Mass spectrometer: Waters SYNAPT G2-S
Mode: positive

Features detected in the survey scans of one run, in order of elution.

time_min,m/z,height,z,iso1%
6.58,206.978,2.2e2,-,-
6.58,204.981,1.5e2,-,-
6.58,178.947,1.5e2,-,-
6.60,172.095,3.4e2,-,-
6.60,365.178,3.2e2,-,-
6.60,156.078,1.8e2,-,-
6.60,172.954,1.7e2,-,-
6.62,245.187,2.0e2,-,-
6.62,167.917,1.7e2,-,-
6.65,238.122,5.2e2,-,-
6.65,304.900,2.3e2,-,-
6.65,190.963,2.3e2,-,-
6.65,286.930,1.9e2,-,-
6.65,391.283,1.8e2,-,-
6.65,182.961,1.8e2,-,-
6.65,239.162,1.6e2,-,-
6.65,195.025,1.6e2,-,-
6.66,275.146,1.0e3,-,-
6.66,164.128,3.2e2,-,-
6.66,107.029,2.3e2,-,-
6.66,249.042,2.0e2,-,-
6.66,258.895,2.0e2,-,-
6.66,272.915,2.0e2,-,-
6.66,212.946,1.5e2,-,-
6.66,155.155,1.5e2,-,-
6.68,174.951,2.0e2,-,-
6.68,329.900,1.9e2,-,-
6.68,184.940,1.8e2,-,-
6.68,249.884,1.8e2,-,-
6.68,172.991,1.7e2,-,-
6.68,235.093,1.6e2,-,-
6.70,227.975,1.7e2,-,-
6.70,149.907,1.6e2,-,-
6.70,200.183,1.5e2,-,-
6.71,365.155,1.7e3,1,18
6.71,327.201,1.4e3,1,21
6.71,172.103,3.6e2,-,-
6.71,385.144,3.0e2,-,-
6.71,262.133,2.4e2,-,-
6.71,133.086,2.0e2,-,-
6.71,430.241,1.7e2,-,-
6.71,210.973,1.7e2,-,-
6.71,184.969,1.6e2,-,-
6.71,205.083,1.5e2,-,-
6.73,365.157,1.1e3,1,28
6.73,363.162,5.6e2,-,-
6.73,217.859,1.6e2,-,-
6.73,318.051,1.5e2,-,-
6.73,495.150,1.5e2,-,-
6.75,251.126,3.2e2,-,-
6.75,270.917,3.1e2,-,-
6.75,139.055,1.7e2,-,-
6.77,257.100,6.7e2,-,-
6.77,192.940,4.7e2,-,-
6.77,249.887,2.3e2,-,-
6.77,286.932,1.8e2,-,-
6.77,276.910,1.8e2,-,-
6.77,248.863,1.6e2,-,-
6.77,203.090,1.5e2,-,-
6.77,271.893,1.5e2,-,-
6.79,215.978,5.3e2,-,-
6.79,271.263,4.7e2,-,-
6.79,199.009,3.5e2,-,-
6.79,253.925,3.0e2,-,-
6.79,273.130,2.6e2,-,-
6.79,131.086,2.6e2,-,-
6.79,262.983,2.2e2,-,-
6.79,237.908,1.8e2,-,-
6.79,267.101,1.8e2,-,-
6.79,254.865,1.7e2,-,-
6.81,243.120,3.1e2,-,-
6.81,272.882,2.4e2,-,-
6.81,259.943,2.3e2,-,-
6.81,209.078,2.3e2,-,-
6.81,139.051,2.0e2,-,-
6.81,304.905,1.9e2,-,-
6.81,220.179,1.9e2,-,-
6.81,172.988,1.8e2,-,-
6.81,183.940,1.5e2,-,-
6.83,333.151,8.9e2,-,-
6.83,113.019,3.4e2,-,-
6.83,244.868,2.3e2,-,-
6.83,264.979,1.6e2,-,-
6.84,379.193,1.3e3,1,20
6.84,340.259,6.9e2,1,25
6.84,347.166,2.9e2,-,-
6.84,237.960,2.2e2,-,-
6.84,395.167,2.2e2,-,-
6.84,282.903,2.0e2,-,-
6.84,273.885,1.8e2,-,-
6.84,271.935,1.6e2,-,-
6.84,183.028,1.6e2,-,-
6.86,362.240,3.2e3,1,21
6.86,199.021,5.6e2,-,-
6.86,279.864,3.6e2,-,-
6.86,281.052,2.7e2,-,-
6.86,378.215,2.6e2,-,-
6.86,245.186,1.6e2,-,-
6.86,172.953,1.6e2,-,-
6.88,111.024,5.4e2,-,-
6.88,201.074,1.7e2,-,-
6.88,139.963,1.7e2,-,-
6.88,206.976,1.7e2,-,-
6.88,191.972,1.6e2,-,-
6.89,457.265,4.0e2,-,-
6.89,209.113,4.0e2,-,-
6.89,266.137,3.4e2,-,-
6.89,180.976,2.0e2,-,-
6.91,303.140,2.6e2,-,-
6.91,149.961,2.5e2,-,-
6.91,206.955,1.7e2,-,-
6.91,224.924,1.6e2,-,-
6.94,272.878,2.3e2,-,-
6.94,200.981,2.2e2,-,-
6.94,148.976,1.8e2,-,-
6.94,232.889,1.8e2,-,-
6.94,116.985,1.7e2,-,-
6.94,267.897,1.5e2,-,-
6.96,334.222,1.1e3,1,18
6.96,317.120,6.5e2,-,-
6.96,199.094,4.0e2,-,-
6.96,318.226,3.8e2,-,-
6.96,299.077,3.4e2,-,-
6.96,231.097,3.0e2,-,-
6.96,187.021,1.6e2,-,-
6.96,231.892,1.5e2,-,-
6.97,409.181,2.0e3,1,24
6.97,371.226,1.9e3,1,17
6.97,388.253,9.7e2,-,-
6.97,350.253,5.8e2,1,25
6.97,205.088,3.6e2,-,-
6.97,183.097,3.0e2,-,-
6.97,409.203,3.0e2,-,-
6.97,203.939,2.0e2,-,-
6.97,329.900,1.7e2,-,-
6.97,301.128,1.6e2,-,-
6.97,241.104,1.5e2,-,-
6.99,407.188,9.7e2,-,-
6.99,195.948,4.4e2,-,-
6.99,206.917,2.4e2,-,-
6.99,194.999,2.0e2,-,-
6.99,172.152,1.7e2,-,-
6.99,221.114,1.5e2,-,-
6.99,192.139,1.5e2,-,-
6.99,178.946,1.5e2,-,-
6.99,177.113,1.5e2,-,-
7.01,319.171,7.6e2,-,-
7.01,515.318,5.4e2,-,-
7.01,194.962,2.6e2,-,-
7.01,333.153,2.5e2,-,-
7.02,245.135,3.3e3,1,11
7.02,277.095,2.6e3,1,11
7.02,471.353,5.5e2,1,45
7.02,493.334,4.1e2,-,-
7.02,247.062,3.0e2,-,-
7.02,231.091,3.0e2,-,-
7.02,152.930,1.9e2,-,-
7.02,168.995,1.6e2,-,-
7.02,194.134,1.6e2,-,-
7.02,253.104,1.5e2,-,-
7.04,199.151,3.6e2,-,-
7.04,259.909,2.2e2,-,-
7.04,131.086,2.0e2,-,-
7.04,235.169,1.8e2,-,-
7.06,216.979,6.8e2,-,-
7.06,439.192,3.0e2,-,-
7.06,391.193,2.5e2,-,-
7.06,242.925,2.2e2,-,-
7.06,155.154,2.1e2,-,-
7.06,278.833,1.8e2,-,-
7.06,165.091,1.7e2,-,-
7.06,181.083,1.5e2,-,-
7.09,423.219,2.3e3,1,20
7.09,205.084,3.3e2,-,-
7.09,453.229,2.9e2,-,-
7.09,418.262,2.5e2,-,-
7.09,204.889,2.1e2,-,-
7.09,244.883,2.0e2,-,-
7.09,259.911,1.8e2,-,-
7.09,114.958,1.6e2,-,-
7.09,236.878,1.6e2,-,-
7.10,377.177,1.0e3,-,-
7.10,181.011,2.8e2,-,-
7.10,272.914,2.6e2,-,-
7.10,192.925,2.2e2,-,-
7.10,100.957,2.1e2,-,-
7.10,244.094,2.0e2,-,-
7.10,194.976,1.6e2,-,-
7.10,276.912,1.5e2,-,-
7.12,201.018,3.6e2,-,-
7.12,439.915,2.1e2,-,-
7.12,156.078,1.7e2,-,-
7.14,430.244,2.2e2,-,-
7.14,271.117,2.0e2,-,-
7.14,258.150,1.8e2,-,-
7.14,260.916,1.6e2,-,-
7.14,172.989,1.6e2,-,-
7.15,453.209,1.7e3,1,17
7.15,180.961,1.9e2,-,-
7.15,184.112,1.6e2,-,-
